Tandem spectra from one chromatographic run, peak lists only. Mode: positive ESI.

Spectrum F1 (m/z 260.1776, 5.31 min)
|| 质荷比 || 相对强度 ||
|| 258.154 || 125 ||
|| 188.078 || 186 ||
|| 186.069 || 72 ||
|| 177.076 || 80 ||
|| 176.070 || 96 ||
|| 175.064 || 999 ||
|| 174.069 || 58 ||
|| 172.082 || 61 ||
|| 159.067 || 64 ||
|| 157.064 || 80 ||
|| 148.081 || 74 ||
|| 147.071 || 319 ||
|| 146.063 || 101 ||
|| 133.069 || 69 ||

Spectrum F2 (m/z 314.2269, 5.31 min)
|| 质荷比 || 相对强度 ||
|| 312.231 || 534 ||
|| 245.151 || 159 ||
|| 227.101 || 200 ||
|| 209.096 || 135 ||
|| 202.086 || 143 ||
|| 188.072 || 130 ||
|| 184.079 || 147 ||
|| 177.008 || 143 ||
|| 175.066 || 999 ||
|| 174.056 || 135 ||
|| 173.087 || 212 ||
|| 170.097 || 347 ||
|| 146.060 || 200 ||
|| 111.021 || 151 ||

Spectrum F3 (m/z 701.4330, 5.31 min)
|| 质荷比 || 相对强度 ||
|| 557.368 || 118 ||
|| 556.366 || 121 ||
|| 555.352 || 484 ||
|| 531.287 || 288 ||
|| 504.252 || 143 ||
|| 503.246 || 484 ||
|| 475.401 || 118 ||
|| 463.303 || 118 ||
|| 410.291 || 130 ||
|| 409.298 || 999 ||
|| 356.201 || 115 ||
|| 315.111 || 736 ||
|| 227.101 || 121 ||
|| 211.129 || 174 ||

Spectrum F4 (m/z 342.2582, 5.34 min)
|| 质荷比 || 相对强度 ||
|| 325.224 || 123 ||
|| 324.233 || 177 ||
|| 254.155 || 126 ||
|| 228.149 || 143 ||
|| 224.114 || 126 ||
|| 200.115 || 233 ||
|| 198.099 || 166 ||
|| 188.070 || 219 ||
|| 186.095 || 351 ||
|| 177.042 || 137 ||
|| 175.068 || 238 ||
|| 173.083 || 171 ||
|| 172.079 || 432 ||
|| 159.071 || 999 ||

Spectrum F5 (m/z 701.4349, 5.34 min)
|| 质荷比 || 相对强度 ||
|| 556.340 || 82 ||
|| 555.353 || 256 ||
|| 531.285 || 124 ||
|| 503.251 || 136 ||
|| 410.295 || 190 ||
|| 409.294 || 999 ||
|| 385.229 || 65 ||
|| 333.117 || 85 ||
|| 316.110 || 113 ||
|| 315.107 || 556 ||
|| 239.164 || 71 ||
|| 229.065 || 93 ||
|| 212.139 || 45 ||
|| 211.128 || 47 ||

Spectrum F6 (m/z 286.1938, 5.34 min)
|| 质荷比 || 相对强度 ||
|| 284.337 || 194 ||
|| 267.798 || 68 ||
|| 224.104 || 59 ||
|| 201.081 || 73 ||
|| 189.093 || 57 ||
|| 188.076 || 291 ||
|| 187.062 || 64 ||
|| 186.056 || 569 ||
|| 184.074 || 70 ||
|| 176.068 || 91 ||
|| 175.065 || 999 ||
|| 174.055 || 95 ||
|| 159.075 || 77 ||
|| 146.066 || 132 ||

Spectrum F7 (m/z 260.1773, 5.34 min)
|| 质荷比 || 相对强度 ||
|| 258.119 || 127 ||
|| 242.156 || 106 ||
|| 188.074 || 295 ||
|| 186.050 || 180 ||
|| 176.068 || 225 ||
|| 175.063 || 999 ||
|| 160.065 || 98 ||
|| 159.070 || 123 ||
|| 158.063 || 82 ||
|| 147.070 || 262 ||
|| 146.067 || 197 ||
|| 130.063 || 98 ||

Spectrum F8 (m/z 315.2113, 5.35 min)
|| 质荷比 || 相对强度 ||
|| 313.232 || 260 ||
|| 312.205 || 260 ||
|| 214.084 || 275 ||
|| 199.061 || 161 ||
|| 189.072 || 227 ||
|| 188.067 || 355 ||
|| 186.058 || 653 ||
|| 176.074 || 341 ||
|| 175.068 || 999 ||
|| 174.056 || 251 ||
|| 160.073 || 270 ||
|| 159.073 || 327 ||
|| 146.063 || 364 ||
|| 144.097 || 156 ||

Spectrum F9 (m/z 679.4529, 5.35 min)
|| 质荷比 || 相对强度 ||
|| 293.130 || 122 ||
|| 239.092 || 260 ||
|| 200.177 || 159 ||
|| 199.173 || 980 ||
|| 189.152 || 184 ||
|| 181.161 || 957 ||
|| 172.143 || 164 ||
|| 171.140 || 816 ||
|| 164.155 || 128 ||
|| 163.149 || 757 ||
|| 154.135 || 223 ||
|| 153.130 || 999 ||
|| 135.121 || 614 ||
|| 111.046 || 206 ||

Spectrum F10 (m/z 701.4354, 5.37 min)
|| 质荷比 || 相对强度 ||
|| 556.368 || 136 ||
|| 555.353 || 272 ||
|| 531.273 || 120 ||
|| 504.254 || 89 ||
|| 503.251 || 471 ||
|| 410.292 || 268 ||
|| 409.296 || 947 ||
|| 357.193 || 108 ||
|| 333.117 || 186 ||
|| 317.116 || 105 ||
|| 316.114 || 144 ||
|| 315.108 || 999 ||
|| 239.164 || 181 ||
|| 211.135 || 275 ||

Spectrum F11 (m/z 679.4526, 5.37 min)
|| 质荷比 || 相对强度 ||
|| 293.126 || 129 ||
|| 257.107 || 108 ||
|| 239.095 || 142 ||
|| 199.171 || 999 ||
|| 182.161 || 89 ||
|| 181.161 || 447 ||
|| 172.143 || 96 ||
|| 171.141 || 673 ||
|| 163.151 || 480 ||
|| 154.136 || 131 ||
|| 153.130 || 674 ||
|| 153.062 || 82 ||
|| 135.119 || 259 ||
|| 129.053 || 87 ||

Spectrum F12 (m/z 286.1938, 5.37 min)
|| 质荷比 || 相对强度 ||
|| 284.337 || 520 ||
|| 284.192 || 148 ||
|| 237.958 || 123 ||
|| 202.092 || 126 ||
|| 193.072 || 126 ||
|| 191.084 || 167 ||
|| 190.090 || 115 ||
|| 188.072 || 613 ||
|| 186.057 || 999 ||
|| 184.077 || 178 ||
|| 175.066 || 924 ||
|| 174.057 || 148 ||
|| 147.070 || 201 ||
|| 146.062 || 572 ||

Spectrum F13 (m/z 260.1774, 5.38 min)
|| 质荷比 || 相对强度 ||
|| 219.217 || 283 ||
|| 212.121 || 273 ||
|| 209.262 || 367 ||
|| 202.095 || 226 ||
|| 189.078 || 367 ||
|| 186.054 || 471 ||
|| 176.072 || 292 ||
|| 175.147 || 264 ||
|| 175.065 || 999 ||
|| 160.073 || 254 ||
|| 159.062 || 320 ||
|| 147.068 || 386 ||
|| 146.063 || 462 ||
|| 119.081 || 236 ||

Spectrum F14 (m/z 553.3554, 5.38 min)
|| 质荷比 || 相对强度 ||
|| 551.338 || 127 ||
|| 409.295 || 354 ||
|| 408.276 || 180 ||
|| 407.280 || 999 ||
|| 358.209 || 150 ||
|| 357.194 || 682 ||
|| 347.151 || 134 ||
|| 312.932 || 154 ||
|| 305.108 || 117 ||
|| 281.147 || 127 ||
|| 219.015 || 100 ||
|| 212.130 || 254 ||
|| 211.134 || 458 ||
|| 182.039 || 104 ||

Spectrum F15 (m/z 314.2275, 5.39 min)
|| 质荷比 || 相对强度 ||
|| 312.203 || 229 ||
|| 311.702 || 143 ||
|| 284.051 || 177 ||
|| 199.070 || 148 ||
|| 188.073 || 440 ||
|| 186.059 || 999 ||
|| 176.072 || 153 ||
|| 175.068 || 564 ||
|| 174.056 || 229 ||
|| 159.069 || 268 ||
|| 147.058 || 229 ||
|| 146.065 || 397 ||
|| 132.085 || 143 ||
|| 120.050 || 263 ||

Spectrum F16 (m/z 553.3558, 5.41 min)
|| 质荷比 || 相对强度 ||
|| 482.320 || 112 ||
|| 409.300 || 96 ||
|| 407.277 || 999 ||
|| 385.221 || 99 ||
|| 380.209 || 94 ||
|| 358.194 || 203 ||
|| 357.193 || 876 ||
|| 339.181 || 80 ||
|| 230.118 || 94 ||
|| 212.143 || 203 ||
|| 211.133 || 828 ||
|| 187.062 || 115 ||
|| 174.053 || 99 ||
|| 169.047 || 147 ||

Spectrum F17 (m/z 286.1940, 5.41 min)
|| 质荷比 || 相对强度 ||
|| 284.336 || 412 ||
|| 210.093 || 69 ||
|| 200.085 || 65 ||
|| 189.078 || 82 ||
|| 188.074 || 242 ||
|| 187.063 || 196 ||
|| 186.057 || 999 ||
|| 176.069 || 189 ||
|| 175.068 || 621 ||
|| 174.058 || 118 ||
|| 159.074 || 74 ||
|| 156.083 || 72 ||
|| 147.069 || 78 ||
|| 146.063 || 225 ||

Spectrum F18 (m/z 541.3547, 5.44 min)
|| 质荷比 || 相对强度 ||
|| 539.364 || 144 ||
|| 525.321 || 127 ||
|| 396.282 || 274 ||
|| 395.277 || 999 ||
|| 371.205 || 445 ||
|| 357.192 || 630 ||
|| 328.813 || 157 ||
|| 305.120 || 130 ||
|| 286.202 || 133 ||
|| 284.164 || 171 ||
|| 225.149 || 291 ||
|| 211.135 || 479 ||
|| 172.082 || 171 ||
|| 169.052 || 120 ||

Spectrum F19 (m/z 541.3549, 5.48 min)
|| 质荷比 || 相对强度 ||
|| 472.970 || 188 ||
|| 396.274 || 200 ||
|| 395.282 || 999 ||
|| 379.177 || 114 ||
|| 371.202 || 219 ||
|| 358.188 || 110 ||
|| 357.193 || 431 ||
|| 295.257 || 165 ||
|| 286.176 || 290 ||
|| 256.130 || 114 ||
|| 252.167 || 110 ||
|| 225.148 || 447 ||
|| 211.135 || 427 ||
|| 187.052 || 133 ||

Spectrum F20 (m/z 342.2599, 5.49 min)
|| 质荷比 || 相对强度 ||
|| 340.261 || 357 ||
|| 198.091 || 228 ||
|| 188.072 || 999 ||
|| 175.069 || 863 ||
|| 174.057 || 193 ||
|| 173.086 || 357 ||
|| 172.081 || 200 ||
|| 161.107 || 193 ||
|| 160.081 || 178 ||
|| 159.067 || 264 ||
|| 158.071 || 178 ||
|| 147.074 || 335 ||
|| 146.063 || 428 ||
|| 133.054 || 186 ||

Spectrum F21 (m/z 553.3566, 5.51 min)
|| 质荷比 || 相对强度 ||
|| 410.293 || 201 ||
|| 409.295 || 322 ||
|| 408.270 || 302 ||
|| 407.282 || 983 ||
|| 385.227 || 218 ||
|| 358.161 || 149 ||
|| 357.190 || 999 ||
|| 273.082 || 129 ||
|| 269.187 || 129 ||
|| 239.169 || 383 ||
|| 212.133 || 222 ||
|| 211.133 || 858 ||
|| 187.061 || 230 ||
|| 169.051 || 302 ||

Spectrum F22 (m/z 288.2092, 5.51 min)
|| 质荷比 || 相对强度 ||
|| 286.183 || 999 ||
|| 202.087 || 117 ||
|| 200.061 || 65 ||
|| 191.093 || 67 ||
|| 188.074 || 361 ||
|| 187.060 || 70 ||
|| 186.059 || 626 ||
|| 179.109 || 65 ||
|| 176.071 || 160 ||
|| 175.065 || 690 ||
|| 160.067 || 101 ||
|| 159.072 || 72 ||
|| 147.071 || 153 ||
|| 146.065 || 119 ||

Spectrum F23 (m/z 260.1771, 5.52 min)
|| 质荷比 || 相对强度 ||
|| 221.080 || 195 ||
|| 200.070 || 136 ||
|| 188.192 || 64 ||
|| 188.072 || 304 ||
|| 186.065 || 182 ||
|| 177.118 || 118 ||
|| 176.073 || 109 ||
|| 175.064 || 999 ||
|| 159.075 || 95 ||
|| 147.074 || 168 ||
|| 146.063 || 114 ||
|| 118.068 || 145 ||

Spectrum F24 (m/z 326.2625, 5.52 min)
|| 质荷比 || 相对强度 ||
|| 312.242 || 170 ||
|| 296.200 || 182 ||
|| 221.108 || 182 ||
|| 214.233 || 314 ||
|| 200.118 || 302 ||
|| 195.106 || 170 ||
|| 190.034 || 402 ||
|| 185.086 || 848 ||
|| 184.085 || 974 ||
|| 172.074 || 446 ||
|| 165.137 || 201 ||
|| 159.071 || 999 ||
|| 130.078 || 371 ||
|| 116.061 || 176 ||

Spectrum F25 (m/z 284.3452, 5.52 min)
|| 质荷比 || 相对强度 ||
|| 244.163 || 54 ||
|| 202.089 || 116 ||
|| 200.073 || 98 ||
|| 198.091 || 59 ||
|| 188.074 || 190 ||
|| 187.052 || 62 ||
|| 186.060 || 999 ||
|| 184.079 || 129 ||
|| 175.069 || 268 ||
|| 159.078 || 90 ||
|| 154.066 || 80 ||
|| 146.062 || 232 ||
|| 144.082 || 67 ||
|| 120.043 || 80 ||

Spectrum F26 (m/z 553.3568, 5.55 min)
|| 质荷比 || 相对强度 ||
|| 535.332 || 37 ||
|| 409.293 || 113 ||
|| 408.283 || 200 ||
|| 407.279 || 896 ||
|| 385.216 || 35 ||
|| 358.194 || 123 ||
|| 357.192 || 999 ||
|| 322.268 || 25 ||
|| 237.156 || 47 ||
|| 219.132 || 55 ||
|| 212.137 || 40 ||
|| 211.134 || 518 ||
|| 187.063 || 78 ||
|| 169.050 || 35 ||

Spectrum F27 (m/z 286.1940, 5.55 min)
|| 质荷比 || 相对强度 ||
|| 284.335 || 578 ||
|| 270.182 || 194 ||
|| 255.264 || 164 ||
|| 214.084 || 202 ||
|| 202.086 || 219 ||
|| 189.079 || 139 ||
|| 188.072 || 573 ||
|| 187.063 || 460 ||
|| 186.057 || 999 ||
|| 175.065 || 843 ||
|| 174.058 || 223 ||
|| 172.083 || 451 ||
|| 162.056 || 321 ||
|| 159.075 || 135 ||

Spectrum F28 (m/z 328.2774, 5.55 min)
|| 质荷比 || 相对强度 ||
|| 326.252 || 999 ||
|| 253.109 || 96 ||
|| 203.102 || 105 ||
|| 188.074 || 83 ||
|| 186.089 || 108 ||
|| 185.088 || 296 ||
|| 184.081 || 148 ||
|| 175.055 || 87 ||
|| 173.084 || 168 ||
|| 172.080 || 535 ||
|| 168.077 || 85 ||
|| 159.071 || 345 ||
|| 132.085 || 90 ||
|| 88.039 || 116 ||

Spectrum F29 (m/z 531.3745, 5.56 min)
|| 质荷比 || 相对强度 ||
|| 531.380 || 117 ||
|| 181.160 || 176 ||
|| 179.145 || 561 ||
|| 171.140 || 712 ||
|| 163.149 || 140 ||
|| 161.133 || 495 ||
|| 154.134 || 126 ||
|| 153.130 || 999 ||
|| 137.136 || 310 ||
|| 135.120 || 325 ||
|| 119.093 || 106 ||
|| 107.088 || 118 ||
|| 95.089 || 210 ||
|| 81.074 || 106 ||

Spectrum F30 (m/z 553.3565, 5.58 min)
|| 质荷比 || 相对强度 ||
|| 410.298 || 153 ||
|| 409.294 || 576 ||
|| 408.282 || 112 ||
|| 407.276 || 521 ||
|| 386.229 || 106 ||
|| 385.226 || 250 ||
|| 383.198 || 90 ||
|| 358.195 || 124 ||
|| 357.190 || 999 ||
|| 313.100 || 124 ||
|| 239.156 || 159 ||
|| 211.134 || 527 ||
|| 172.073 || 71 ||
|| 169.043 || 275 ||

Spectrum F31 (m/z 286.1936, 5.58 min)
|| 质荷比 || 相对强度 ||
|| 284.335 || 746 ||
|| 229.857 || 164 ||
|| 201.108 || 128 ||
|| 198.100 || 140 ||
|| 188.074 || 541 ||
|| 187.060 || 124 ||
|| 186.060 || 999 ||
|| 185.088 || 148 ||
|| 175.067 || 790 ||
|| 174.052 || 140 ||
|| 172.082 || 196 ||
|| 159.067 || 253 ||
|| 158.069 || 140 ||
|| 117.059 || 164 ||

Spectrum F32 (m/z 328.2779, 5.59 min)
|| 质荷比 || 相对强度 ||
|| 326.251 || 999 ||
|| 325.227 || 98 ||
|| 231.105 || 83 ||
|| 214.119 || 140 ||
|| 200.115 || 76 ||
|| 191.032 || 88 ||
|| 186.091 || 133 ||
|| 185.082 || 238 ||
|| 184.076 || 174 ||
|| 173.078 || 78 ||
|| 172.078 || 205 ||
|| 159.075 || 212 ||
|| 149.013 || 74 ||
|| 145.055 || 78 ||

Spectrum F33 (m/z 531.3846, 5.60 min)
|| 质荷比 || 相对强度 ||
|| 531.384 || 190 ||
|| 276.167 || 117 ||
|| 199.172 || 303 ||
|| 181.162 || 712 ||
|| 179.140 || 266 ||
|| 171.144 || 458 ||
|| 163.150 || 444 ||
|| 161.138 || 234 ||
|| 155.152 || 107 ||
|| 153.128 || 999 ||
|| 137.134 || 363 ||
|| 135.119 || 436 ||
|| 97.107 || 127 ||
|| 83.087 || 117 ||

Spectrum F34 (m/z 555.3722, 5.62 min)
|| 质荷比 || 相对强度 ||
|| 553.343 || 232 ||
|| 451.253 || 89 ||
|| 410.296 || 236 ||
|| 409.296 || 999 ||
|| 407.277 || 349 ||
|| 385.223 || 232 ||
|| 383.208 || 136 ||
|| 360.194 || 91 ||
|| 358.185 || 85 ||
|| 357.189 || 703 ||
|| 298.178 || 89 ||
|| 239.165 || 228 ||
|| 213.134 || 97 ||
|| 211.134 || 565 ||

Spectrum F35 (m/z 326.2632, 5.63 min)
|| 质荷比 || 相对强度 ||
|| 273.145 || 172 ||
|| 249.149 || 121 ||
|| 231.096 || 138 ||
|| 199.100 || 161 ||
|| 190.037 || 151 ||
|| 185.082 || 844 ||
|| 184.080 || 999 ||
|| 173.083 || 121 ||
|| 172.077 || 535 ||
|| 170.089 || 111 ||
|| 160.076 || 111 ||
|| 159.071 || 730 ||
|| 145.055 || 108 ||
|| 124.996 || 114 ||

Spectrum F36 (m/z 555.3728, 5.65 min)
|| 质荷比 || 相对强度 ||
|| 553.329 || 61 ||
|| 425.259 || 120 ||
|| 410.298 || 230 ||
|| 409.295 || 999 ||
|| 407.283 || 61 ||
|| 386.226 || 82 ||
|| 385.226 || 233 ||
|| 358.189 || 121 ||
|| 357.194 || 583 ||
|| 313.107 || 57 ||
|| 287.228 || 59 ||
|| 239.168 || 191 ||
|| 211.134 || 439 ||
|| 187.062 || 161 ||

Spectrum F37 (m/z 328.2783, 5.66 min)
|| 质荷比 || 相对强度 ||
|| 326.248 || 999 ||
|| 255.121 || 98 ||
|| 228.105 || 78 ||
|| 227.132 || 103 ||
|| 186.092 || 249 ||
|| 185.084 || 219 ||
|| 184.077 || 234 ||
|| 177.008 || 75 ||
|| 172.079 || 428 ||
|| 170.068 || 73 ||
|| 168.082 || 111 ||
|| 160.076 || 154 ||
|| 159.071 || 692 ||
|| 129.033 || 101 ||

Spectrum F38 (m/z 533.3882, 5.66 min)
|| 质荷比 || 相对强度 ||
|| 200.172 || 179 ||
|| 199.172 || 536 ||
|| 182.164 || 108 ||
|| 181.163 || 999 ||
|| 171.141 || 605 ||
|| 164.159 || 77 ||
|| 163.150 || 898 ||
|| 153.129 || 895 ||
|| 136.122 || 108 ||
|| 135.118 || 246 ||
|| 129.095 || 75 ||
|| 125.097 || 149 ||
|| 97.063 || 126 ||
|| 83.086 || 221 ||

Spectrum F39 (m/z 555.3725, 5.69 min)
|| 质荷比 || 相对强度 ||
|| 553.343 || 68 ||
|| 441.810 || 64 ||
|| 410.299 || 274 ||
|| 409.294 || 999 ||
|| 386.215 || 84 ||
|| 385.221 || 279 ||
|| 358.191 || 116 ||
|| 357.190 || 634 ||
|| 313.096 || 115 ||
|| 239.160 || 234 ||
|| 212.139 || 84 ||
|| 211.133 || 556 ||
|| 187.050 || 77 ||
|| 169.049 || 118 ||

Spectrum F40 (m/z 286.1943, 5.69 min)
|| 质荷比 || 相对强度 ||
|| 284.332 || 270 ||
|| 284.202 || 159 ||
|| 240.136 || 97 ||
|| 202.088 || 121 ||
|| 191.084 || 112 ||
|| 188.077 || 411 ||
|| 186.056 || 999 ||
|| 185.079 || 97 ||
|| 184.074 || 203 ||
|| 175.066 || 500 ||
|| 162.055 || 350 ||
|| 160.073 || 100 ||
|| 146.065 || 576 ||
|| 132.055 || 88 ||

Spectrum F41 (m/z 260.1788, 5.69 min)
|| 质荷比 || 相对强度 ||
|| 258.160 || 121 ||
|| 245.160 || 85 ||
|| 244.166 || 146 ||
|| 200.115 || 101 ||
|| 188.069 || 134 ||
|| 186.064 || 226 ||
|| 176.068 || 125 ||
|| 175.067 || 999 ||
|| 158.103 || 109 ||
|| 147.081 || 105 ||
|| 146.062 || 162 ||

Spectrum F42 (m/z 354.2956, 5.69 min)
|| 质荷比 || 相对强度 ||
|| 352.285 || 143 ||
|| 228.140 || 143 ||
|| 226.132 || 134 ||
|| 214.131 || 143 ||
|| 199.115 || 183 ||
|| 187.026 || 158 ||
|| 186.090 || 124 ||
|| 184.083 || 134 ||
|| 174.090 || 143 ||
|| 173.081 || 163 ||
|| 172.078 || 999 ||
|| 160.074 || 223 ||
|| 159.068 || 593 ||
|| 109.102 || 168 ||

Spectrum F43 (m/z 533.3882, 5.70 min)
|| 质荷比 || 相对强度 ||
|| 258.154 || 71 ||
|| 199.172 || 539 ||
|| 181.161 || 612 ||
|| 171.141 || 616 ||
|| 164.152 || 90 ||
|| 163.151 || 776 ||
|| 154.132 || 132 ||
|| 153.131 || 999 ||
|| 139.114 || 66 ||
|| 135.120 || 390 ||
|| 125.107 || 57 ||
|| 111.090 || 62 ||
|| 109.102 || 99 ||
|| 107.089 || 68 ||

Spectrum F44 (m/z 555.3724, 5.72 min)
|| 质荷比 || 相对强度 ||
|| 470.244 || 59 ||
|| 451.307 || 53 ||
|| 411.219 || 79 ||
|| 410.294 || 145 ||
|| 409.295 || 999 ||
|| 386.223 || 59 ||
|| 385.225 || 240 ||
|| 358.194 || 137 ||
|| 357.190 || 877 ||
|| 313.102 || 53 ||
|| 239.165 || 316 ||
|| 211.131 || 608 ||
|| 170.056 || 60 ||
|| 169.053 || 67 ||

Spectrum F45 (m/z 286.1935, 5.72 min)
|| 质荷比 || 相对强度 ||
|| 284.338 || 333 ||
|| 270.182 || 144 ||
|| 233.077 || 118 ||
|| 228.082 || 144 ||
|| 218.114 || 144 ||
|| 200.074 || 170 ||
|| 198.094 || 141 ||
|| 188.067 || 126 ||
|| 186.057 || 795 ||
|| 184.081 || 122 ||
|| 175.068 || 999 ||
|| 174.055 || 222 ||
|| 147.066 || 126 ||
|| 104.055 || 126 ||

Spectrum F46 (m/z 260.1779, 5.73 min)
|| 质荷比 || 相对强度 ||
|| 258.308 || 72 ||
|| 258.167 || 169 ||
|| 244.184 || 104 ||
|| 228.159 || 107 ||
|| 224.076 || 88 ||
|| 200.079 || 104 ||
|| 188.074 || 166 ||
|| 186.065 || 107 ||
|| 175.139 || 94 ||
|| 175.064 || 999 ||
|| 173.078 || 98 ||
|| 147.074 || 306 ||
|| 146.059 || 68 ||
|| 144.082 || 78 ||

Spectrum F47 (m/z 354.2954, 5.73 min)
|| 质荷比 || 相对强度 ||
|| 352.265 || 999 ||
|| 312.198 || 114 ||
|| 243.159 || 94 ||
|| 186.097 || 331 ||
|| 185.018 || 94 ||
|| 173.087 || 322 ||
|| 172.075 || 841 ||
|| 160.073 || 124 ||
|| 159.074 || 346 ||
|| 142.936 || 158 ||
|| 133.061 || 168 ||
|| 130.071 || 104 ||
|| 85.033 || 153 ||

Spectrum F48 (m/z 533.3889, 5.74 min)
|| 质荷比 || 相对强度 ||
|| 199.175 || 461 ||
|| 182.162 || 82 ||
|| 181.162 || 929 ||
|| 172.145 || 79 ||
|| 171.140 || 571 ||
|| 164.156 || 134 ||
|| 163.151 || 574 ||
|| 153.131 || 999 ||
|| 135.122 || 258 ||
|| 109.107 || 133 ||
|| 97.067 || 139 ||
|| 95.089 || 92 ||
|| 83.087 || 93 ||
|| 79.059 || 95 ||

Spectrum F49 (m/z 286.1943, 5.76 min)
|| 质荷比 || 相对强度 ||
|| 284.332 || 203 ||
|| 202.089 || 191 ||
|| 188.069 || 245 ||
|| 187.062 || 97 ||
|| 186.060 || 999 ||
|| 176.060 || 94 ||
|| 175.065 || 962 ||
|| 174.056 || 129 ||
|| 173.081 || 234 ||
|| 158.064 || 154 ||
|| 147.071 || 211 ||
|| 146.064 || 268 ||
|| 133.054 || 146 ||
|| 131.164 || 100 ||

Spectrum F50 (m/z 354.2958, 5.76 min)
|| 质荷比 || 相对强度 ||
|| 352.277 || 999 ||
|| 338.254 || 128 ||
|| 333.173 || 122 ||
|| 256.171 || 165 ||
|| 213.106 || 202 ||
|| 200.124 || 117 ||
|| 198.091 || 218 ||
|| 187.096 || 117 ||
|| 186.100 || 154 ||
|| 185.083 || 128 ||
|| 184.083 || 128 ||
|| 173.078 || 117 ||
|| 172.080 || 973 ||
|| 159.067 || 276 ||

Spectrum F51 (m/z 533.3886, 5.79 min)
|| 质荷比 || 相对强度 ||
|| 200.178 || 55 ||
|| 199.172 || 436 ||
|| 182.159 || 77 ||
|| 181.160 || 775 ||
|| 172.142 || 66 ||
|| 171.141 || 576 ||
|| 163.153 || 731 ||
|| 154.131 || 95 ||
|| 153.131 || 999 ||
|| 139.114 || 61 ||
|| 135.118 || 320 ||
|| 111.087 || 58 ||
|| 107.091 || 90 ||
|| 93.073 || 106 ||

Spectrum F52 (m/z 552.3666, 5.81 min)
|| 质荷比 || 相对强度 ||
|| 410.277 || 172 ||
|| 409.293 || 999 ||
|| 406.168 || 129 ||
|| 385.220 || 363 ||
|| 357.193 || 925 ||
|| 345.147 || 129 ||
|| 239.171 || 211 ||
|| 211.134 || 952 ||
|| 196.078 || 137 ||
|| 189.011 || 137 ||
|| 187.064 || 367 ||
|| 171.142 || 340 ||
|| 167.010 || 137 ||
|| 139.106 || 140 ||

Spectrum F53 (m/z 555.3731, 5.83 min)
|| 质荷比 || 相对强度 ||
|| 410.302 || 68 ||
|| 409.296 || 999 ||
|| 385.224 || 178 ||
|| 357.194 || 558 ||
|| 296.222 || 62 ||
|| 290.305 || 60 ||
|| 268.171 || 64 ||
|| 239.169 || 195 ||
|| 211.130 || 447 ||
|| 210.065 || 53 ||
|| 187.061 || 92 ||
|| 169.043 || 86 ||
|| 154.129 || 54 ||
|| 115.081 || 71 ||

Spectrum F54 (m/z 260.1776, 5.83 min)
|| 质荷比 || 相对强度 ||
|| 258.154 || 193 ||
|| 246.100 || 209 ||
|| 188.072 || 314 ||
|| 186.095 || 177 ||
|| 184.083 || 218 ||
|| 175.071 || 999 ||
|| 147.070 || 145 ||
|| 146.066 || 290 ||

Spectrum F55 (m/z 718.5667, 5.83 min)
|| 质荷比 || 相对强度 ||
|| 578.522 || 506 ||
|| 577.525 || 999 ||
|| 481.312 || 92 ||
|| 339.294 || 83 ||
|| 322.177 || 86 ||
|| 316.277 || 83 ||
|| 308.299 || 95 ||
|| 282.281 || 164 ||
|| 265.255 || 159 ||
|| 229.181 || 100 ||
|| 151.148 || 89 ||
|| 97.107 || 89 ||
|| 83.093 || 92 ||
|| 81.072 || 97 ||

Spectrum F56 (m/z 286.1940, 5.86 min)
|| 质荷比 || 相对强度 ||
|| 284.330 || 155 ||
|| 202.090 || 143 ||
|| 201.080 || 140 ||
|| 199.098 || 164 ||
|| 188.072 || 205 ||
|| 187.063 || 230 ||
|| 186.059 || 999 ||
|| 184.083 || 192 ||
|| 176.071 || 233 ||
|| 175.065 || 320 ||
|| 174.053 || 161 ||
|| 159.074 || 205 ||
|| 147.069 || 186 ||
|| 146.065 || 248 ||

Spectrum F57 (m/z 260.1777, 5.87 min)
|| 质荷比 || 相对强度 ||
|| 258.154 || 202 ||
|| 244.168 || 353 ||
|| 188.076 || 161 ||
|| 186.064 || 242 ||
|| 176.077 || 494 ||
|| 175.065 || 999 ||
|| 147.082 || 303 ||
|| 146.063 || 868 ||
|| 144.082 || 323 ||
|| 140.146 || 292 ||
|| 120.078 || 303 ||

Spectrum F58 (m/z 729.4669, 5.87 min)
|| 质荷比 || 相对强度 ||
|| 685.399 || 68 ||
|| 584.377 || 93 ||
|| 583.374 || 190 ||
|| 531.286 || 302 ||
|| 438.325 || 331 ||
|| 437.326 || 909 ||
|| 398.268 || 73 ||
|| 385.232 || 122 ||
|| 351.202 || 76 ||
|| 315.109 || 999 ||
|| 239.164 || 85 ||
|| 187.057 || 61 ||
|| 169.043 || 61 ||
|| 129.055 || 80 ||

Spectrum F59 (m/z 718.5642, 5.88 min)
|| 质荷比 || 相对强度 ||
|| 685.350 || 75 ||
|| 607.823 || 137 ||
|| 578.520 || 480 ||
|| 577.522 || 999 ||
|| 410.264 || 81 ||
|| 408.059 || 75 ||
|| 379.290 || 98 ||
|| 282.277 || 89 ||
|| 233.116 || 75 ||
|| 179.178 || 81 ||
|| 177.161 || 87 ||
|| 165.166 || 106 ||
|| 99.109 || 92 ||
|| 97.101 || 95 ||

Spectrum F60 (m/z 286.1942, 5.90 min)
|| 质荷比 || 相对强度 ||
|| 203.111 || 64 ||
|| 202.093 || 60 ||
|| 189.081 || 190 ||
|| 188.071 || 279 ||
|| 187.065 || 292 ||
|| 186.059 || 999 ||
|| 184.078 || 77 ||
|| 176.073 || 75 ||
|| 175.066 || 543 ||
|| 159.067 || 97 ||
|| 147.074 || 124 ||
|| 132.056 || 82 ||
|| 119.075 || 60 ||
|| 104.055 || 71 ||

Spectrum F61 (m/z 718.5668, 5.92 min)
|| 质荷比 || 相对强度 ||
|| 716.469 || 113 ||
|| 578.518 || 428 ||
|| 577.523 || 999 ||
|| 576.508 || 109 ||
|| 339.284 || 124 ||
|| 313.300 || 165 ||
|| 308.300 || 150 ||
|| 282.286 || 139 ||
|| 266.252 || 120 ||
|| 265.260 || 150 ||
|| 239.239 || 124 ||
|| 229.085 || 109 ||
|| 109.102 || 192 ||
|| 95.087 || 128 ||

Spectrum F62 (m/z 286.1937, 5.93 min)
|| 质荷比 || 相对强度 ||
|| 214.085 || 261 ||
|| 200.076 || 246 ||
|| 191.094 || 175 ||
|| 189.079 || 190 ||
|| 188.075 || 460 ||
|| 187.062 || 261 ||
|| 186.058 || 829 ||
|| 184.071 || 185 ||
|| 176.073 || 298 ||
|| 175.066 || 999 ||
|| 174.059 || 237 ||
|| 159.067 || 213 ||
|| 147.068 || 379 ||
|| 146.063 || 256 ||

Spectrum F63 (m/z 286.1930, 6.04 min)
|| 质荷比 || 相对强度 ||
|| 200.064 || 120 ||
|| 190.081 || 120 ||
|| 189.194 || 198 ||
|| 189.081 || 206 ||
|| 188.075 || 273 ||
|| 187.057 || 244 ||
|| 186.059 || 999 ||
|| 176.073 || 157 ||
|| 175.068 || 425 ||
|| 168.066 || 132 ||
|| 159.072 || 124 ||
|| 156.089 || 149 ||
|| 147.074 || 124 ||
|| 146.059 || 144 ||

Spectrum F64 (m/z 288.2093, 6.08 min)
|| 质荷比 || 相对强度 ||
|| 286.181 || 999 ||
|| 212.110 || 96 ||
|| 202.086 || 176 ||
|| 200.088 || 173 ||
|| 189.072 || 113 ||
|| 188.076 || 183 ||
|| 186.060 || 478 ||
|| 176.067 || 289 ||
|| 175.064 || 667 ||
|| 174.058 || 86 ||
|| 161.051 || 93 ||
|| 159.075 || 163 ||
|| 147.071 || 206 ||
|| 146.067 || 93 ||

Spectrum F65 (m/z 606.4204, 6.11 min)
|| 质荷比 || 相对强度 ||
|| 603.406 || 999 ||
|| 594.491 || 682 ||
|| 586.190 || 658 ||
|| 556.375 || 512 ||
|| 469.691 || 755 ||
|| 442.239 || 512 ||
|| 435.216 || 585 ||
|| 407.213 || 804 ||
|| 378.223 || 804 ||
|| 377.207 || 609 ||
|| 262.154 || 609 ||
|| 217.108 || 706 ||
|| 89.065 || 755 ||
|| 85.107 || 755 ||

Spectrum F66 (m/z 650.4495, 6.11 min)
|| 质荷比 || 相对强度 ||
|| 607.399 || 659 ||
|| 604.496 || 439 ||
|| 581.241 || 799 ||
|| 569.214 || 999 ||
|| 529.390 || 519 ||
|| 473.290 || 659 ||
|| 443.286 || 439 ||
|| 377.194 || 519 ||
|| 374.315 || 439 ||
|| 371.263 || 559 ||
|| 318.162 || 619 ||
|| 314.217 || 500 ||
|| 307.228 || 619 ||
|| 145.086 || 479 ||

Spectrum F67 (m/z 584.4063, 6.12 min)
|| 质荷比 || 相对强度 ||
|| 582.369 || 401 ||
|| 581.361 || 999 ||
|| 566.404 || 178 ||
|| 438.334 || 159 ||
|| 436.307 || 172 ||
|| 435.303 || 394 ||
|| 399.286 || 165 ||
|| 385.222 || 356 ||
|| 270.193 || 178 ||
|| 257.176 || 216 ||
|| 233.116 || 216 ||
|| 172.082 || 178 ||
|| 160.082 || 159 ||
|| 89.063 || 178 ||

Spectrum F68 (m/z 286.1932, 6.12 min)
|| 质荷比 || 相对强度 ||
|| 242.156 || 226 ||
|| 200.082 || 198 ||
|| 197.079 || 219 ||
|| 192.064 || 219 ||
|| 188.071 || 342 ||
|| 187.064 || 308 ||
|| 186.057 || 828 ||
|| 176.068 || 185 ||
|| 175.065 || 999 ||
|| 173.087 || 185 ||
|| 172.076 || 335 ||
|| 159.067 || 260 ||
|| 147.067 || 616 ||
|| 146.061 || 452 ||

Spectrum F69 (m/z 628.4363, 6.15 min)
|| 质荷比 || 相对强度 ||
|| 625.308 || 302 ||
|| 584.878 || 790 ||
|| 471.309 || 627 ||
|| 429.331 || 720 ||
|| 422.241 || 627 ||
|| 333.184 || 697 ||
|| 294.108 || 767 ||
|| 290.207 || 743 ||
|| 288.191 || 465 ||
|| 260.176 || 604 ||
|| 221.137 || 465 ||
|| 218.076 || 999 ||
|| 196.185 || 534 ||
|| 89.059 || 627 ||

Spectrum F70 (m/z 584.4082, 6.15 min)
|| 质荷比 || 相对强度 ||
|| 582.370 || 477 ||
|| 581.368 || 444 ||
|| 567.314 || 444 ||
|| 565.384 || 444 ||
|| 563.364 || 999 ||
|| 383.213 || 466 ||
|| 326.274 || 422 ||
|| 313.084 || 377 ||
|| 239.172 || 500 ||
|| 236.172 || 411 ||
|| 146.094 || 511 ||
|| 144.082 || 411 ||
|| 122.070 || 411 ||
|| 89.059 || 355 ||

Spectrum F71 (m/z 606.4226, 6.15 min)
|| 质荷比 || 相对强度 ||
|| 603.571 || 481 ||
|| 520.262 || 518 ||
|| 435.202 || 518 ||
|| 419.234 || 388 ||
|| 407.226 || 481 ||
|| 405.192 || 999 ||
|| 303.085 || 370 ||
|| 219.141 || 536 ||
|| 144.082 || 666 ||
|| 131.061 || 536 ||
|| 109.095 || 388 ||

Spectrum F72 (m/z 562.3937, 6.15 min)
|| 质荷比 || 相对强度 ||
|| 378.334 || 361 ||
|| 278.257 || 403 ||
|| 200.178 || 722 ||
|| 199.173 || 777 ||
|| 197.159 || 416 ||
|| 188.100 || 444 ||
|| 181.162 || 999 ||
|| 171.138 || 347 ||
|| 164.156 || 416 ||
|| 163.145 || 736 ||
|| 144.072 || 527 ||
|| 122.098 || 389 ||
|| 111.115 || 458 ||
|| 109.102 || 347 ||

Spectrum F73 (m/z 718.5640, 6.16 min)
|| 质荷比 || 相对强度 ||
|| 579.526 || 173 ||
|| 578.533 || 361 ||
|| 577.524 || 999 ||
|| 516.329 || 99 ||
|| 418.282 || 123 ||
|| 313.271 || 126 ||
|| 282.278 || 148 ||
|| 265.254 || 136 ||
|| 179.186 || 92 ||
|| 151.152 || 89 ||
|| 137.132 || 86 ||
|| 121.107 || 102 ||
|| 111.115 || 96 ||
|| 109.106 || 126 ||

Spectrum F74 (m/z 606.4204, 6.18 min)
|| 质荷比 || 相对强度 ||
|| 604.527 || 574 ||
|| 603.869 || 824 ||
|| 584.432 || 649 ||
|| 541.337 || 824 ||
|| 468.946 || 649 ||
|| 407.209 || 649 ||
|| 345.230 || 999 ||
|| 340.320 || 674 ||
|| 315.196 || 599 ||
|| 289.166 || 624 ||
|| 288.213 || 649 ||
|| 284.137 || 674 ||
|| 217.174 || 549 ||
|| 69.075 || 574 ||

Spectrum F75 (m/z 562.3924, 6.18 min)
|| 质荷比 || 相对强度 ||
|| 299.192 || 267 ||
|| 294.185 || 291 ||
|| 284.190 || 337 ||
|| 199.174 || 534 ||
|| 181.165 || 999 ||
|| 180.143 || 279 ||
|| 164.148 || 395 ||
|| 163.156 || 430 ||
|| 153.126 || 372 ||
|| 135.121 || 291 ||
|| 127.028 || 279 ||
|| 111.115 || 302 ||
|| 97.076 || 325 ||
|| 69.070 || 372 ||

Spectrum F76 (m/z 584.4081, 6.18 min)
|| 质荷比 || 相对强度 ||
|| 581.358 || 999 ||
|| 565.361 || 528 ||
|| 564.368 || 314 ||
|| 437.325 || 763 ||
|| 435.323 || 359 ||
|| 386.242 || 359 ||
|| 385.220 || 325 ||
|| 341.144 || 415 ||
|| 315.110 || 359 ||
|| 286.179 || 685 ||
|| 280.175 || 292 ||
|| 270.172 || 314 ||
|| 227.072 || 460 ||
|| 177.116 || 415 ||

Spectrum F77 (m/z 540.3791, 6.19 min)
|| 质荷比 || 相对强度 ||
|| 538.382 || 325 ||
|| 471.337 || 699 ||
|| 422.242 || 649 ||
|| 369.141 || 474 ||
|| 347.187 || 524 ||
|| 295.093 || 500 ||
|| 258.162 || 500 ||
|| 221.146 || 674 ||
|| 177.110 || 524 ||
|| 175.097 || 574 ||
|| 166.094 || 999 ||

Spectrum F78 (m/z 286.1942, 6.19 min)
|| 质荷比 || 相对强度 ||
|| 284.341 || 214 ||
|| 244.134 || 238 ||
|| 229.142 || 341 ||
|| 202.089 || 230 ||
|| 201.081 || 420 ||
|| 200.080 || 444 ||
|| 188.075 || 975 ||
|| 186.055 || 999 ||
|| 184.074 || 222 ||
|| 175.065 || 792 ||
|| 174.061 || 214 ||
|| 159.070 || 293 ||
|| 146.078 || 206 ||
|| 145.055 || 206 ||

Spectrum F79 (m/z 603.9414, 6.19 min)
|| 质荷比 || 相对强度 ||
|| 459.879 || 489 ||
|| 435.229 || 617 ||
|| 411.207 || 489 ||
|| 407.199 || 999 ||
|| 379.190 || 638 ||
|| 313.212 || 574 ||
|| 304.196 || 638 ||
|| 287.153 || 574 ||
|| 283.192 || 893 ||
|| 212.112 || 531 ||
|| 177.119 || 723 ||
|| 161.116 || 553 ||
|| 146.063 || 893 ||
|| 89.059 || 786 ||

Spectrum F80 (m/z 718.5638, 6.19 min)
|| 质荷比 || 相对强度 ||
|| 716.467 || 69 ||
|| 579.527 || 111 ||
|| 578.523 || 290 ||
|| 577.522 || 999 ||
|| 562.376 || 90 ||
|| 478.993 || 97 ||
|| 449.089 || 97 ||
|| 339.298 || 74 ||
|| 313.280 || 177 ||
|| 265.262 || 108 ||
|| 257.172 || 63 ||
|| 239.234 || 134 ||
|| 109.104 || 169 ||
|| 97.107 || 74 ||

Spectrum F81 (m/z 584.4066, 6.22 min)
|| 质荷比 || 相对强度 ||
|| 581.346 || 362 ||
|| 551.258 || 284 ||
|| 540.357 || 294 ||
|| 438.345 || 333 ||
|| 437.317 || 793 ||
|| 434.364 || 294 ||
|| 431.155 || 294 ||
|| 385.218 || 392 ||
|| 377.206 || 294 ||
|| 333.172 || 284 ||
|| 239.164 || 999 ||
|| 183.098 || 274 ||
|| 133.090 || 304 ||
|| 102.094 || 284 ||

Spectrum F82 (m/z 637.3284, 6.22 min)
|| 质荷比 || 相对强度 ||
|| 583.239 || 55 ||
|| 582.251 || 232 ||
|| 581.244 || 999 ||
|| 527.171 || 60 ||
|| 526.184 || 107 ||
|| 525.180 || 303 ||
|| 469.118 || 82 ||
|| 393.090 || 299 ||
|| 337.027 || 340 ||
|| 239.053 || 145 ||
|| 227.052 || 46 ||
|| 190.169 || 48 ||
|| 169.076 || 47 ||
|| 147.118 || 112 ||

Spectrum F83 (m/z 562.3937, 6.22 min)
|| 质荷比 || 相对强度 ||
|| 520.348 || 393 ||
|| 463.247 || 340 ||
|| 397.389 || 340 ||
|| 333.195 || 308 ||
|| 288.201 || 414 ||
|| 276.155 || 298 ||
|| 199.172 || 999 ||
|| 177.110 || 330 ||
|| 166.097 || 478 ||
|| 163.149 || 840 ||
|| 153.133 || 372 ||
|| 143.104 || 298 ||
|| 123.121 || 308 ||
|| 71.092 || 446 ||

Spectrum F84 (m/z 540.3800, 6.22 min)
|| 质荷比 || 相对强度 ||
|| 538.831 || 666 ||
|| 515.358 || 487 ||
|| 505.278 || 487 ||
|| 463.247 || 820 ||
|| 375.203 || 564 ||
|| 357.247 || 999 ||
|| 324.193 || 666 ||
|| 275.150 || 717 ||
|| 186.051 || 512 ||
|| 134.092 || 769 ||
|| 110.049 || 666 ||
|| 89.065 || 922 ||
|| 73.034 || 871 ||

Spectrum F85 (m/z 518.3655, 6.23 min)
|| 质荷比 || 相对强度 ||
|| 516.357 || 689 ||
|| 515.394 || 758 ||
|| 514.609 || 999 ||
|| 486.386 || 654 ||
|| 479.257 || 930 ||
|| 447.279 || 758 ||
|| 371.163 || 723 ||
|| 333.172 || 723 ||
|| 331.185 || 861 ||
|| 215.120 || 689 ||
|| 153.126 || 861 ||

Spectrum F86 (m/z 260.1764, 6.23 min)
|| 质荷比 || 相对强度 ||
|| 258.180 || 132 ||
|| 175.063 || 999 ||
|| 162.063 || 108 ||
|| 147.064 || 220 ||
|| 146.062 || 171 ||

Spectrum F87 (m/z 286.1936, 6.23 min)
|| 质荷比 || 相对强度 ||
|| 273.208 || 229 ||
|| 255.080 || 256 ||
|| 243.128 || 284 ||
|| 223.103 || 250 ||
|| 201.081 || 486 ||
|| 200.105 || 236 ||
|| 198.101 || 425 ||
|| 189.080 || 250 ||
|| 188.073 || 999 ||
|| 187.051 || 297 ||
|| 186.056 || 999 ||
|| 175.064 || 628 ||
|| 174.058 || 418 ||
|| 146.061 || 391 ||

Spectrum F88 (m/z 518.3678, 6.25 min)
|| 质荷比 || 相对强度 ||
|| 515.385 || 571 ||
|| 511.082 || 673 ||
|| 492.944 || 714 ||
|| 478.293 || 591 ||
|| 375.127 || 632 ||
|| 273.207 || 673 ||
|| 144.073 || 999 ||
|| 134.099 || 408 ||
|| 133.090 || 448 ||

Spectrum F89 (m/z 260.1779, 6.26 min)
|| 质荷比 || 相对强度 ||
|| 258.153 || 354 ||
|| 226.044 || 170 ||
|| 204.174 || 149 ||
|| 188.068 || 312 ||
|| 186.047 || 276 ||
|| 176.067 || 198 ||
|| 175.066 || 999 ||
|| 172.072 || 206 ||
|| 159.071 || 163 ||
|| 155.087 || 170 ||
|| 147.073 || 149 ||
|| 146.062 || 439 ||

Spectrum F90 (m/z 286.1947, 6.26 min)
|| 质荷比 || 相对强度 ||
|| 273.214 || 405 ||
|| 272.211 || 603 ||
|| 235.153 || 289 ||
|| 217.116 || 297 ||
|| 214.090 || 306 ||
|| 202.096 || 479 ||
|| 201.080 || 289 ||
|| 200.065 || 322 ||
|| 189.080 || 512 ||
|| 186.062 || 867 ||
|| 184.077 || 314 ||
|| 175.065 || 999 ||
|| 162.063 || 281 ||
|| 159.074 || 281 ||

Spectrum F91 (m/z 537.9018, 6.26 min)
|| 质荷比 || 相对强度 ||
|| 511.932 || 675 ||
|| 496.843 || 729 ||
|| 486.975 || 810 ||
|| 469.343 || 648 ||
|| 437.264 || 756 ||
|| 422.750 || 567 ||
|| 400.277 || 945 ||
|| 377.216 || 675 ||
|| 260.164 || 513 ||
|| 243.117 || 675 ||
|| 239.148 || 999 ||
|| 199.123 || 810 ||
|| 177.128 || 891 ||
|| 73.067 || 621 ||

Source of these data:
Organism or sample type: Pseudomonas aeruginosa
MS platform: microTOF LC
Genotype: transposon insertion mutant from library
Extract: ethyl acetate/methanol
Strain: PA14
Title: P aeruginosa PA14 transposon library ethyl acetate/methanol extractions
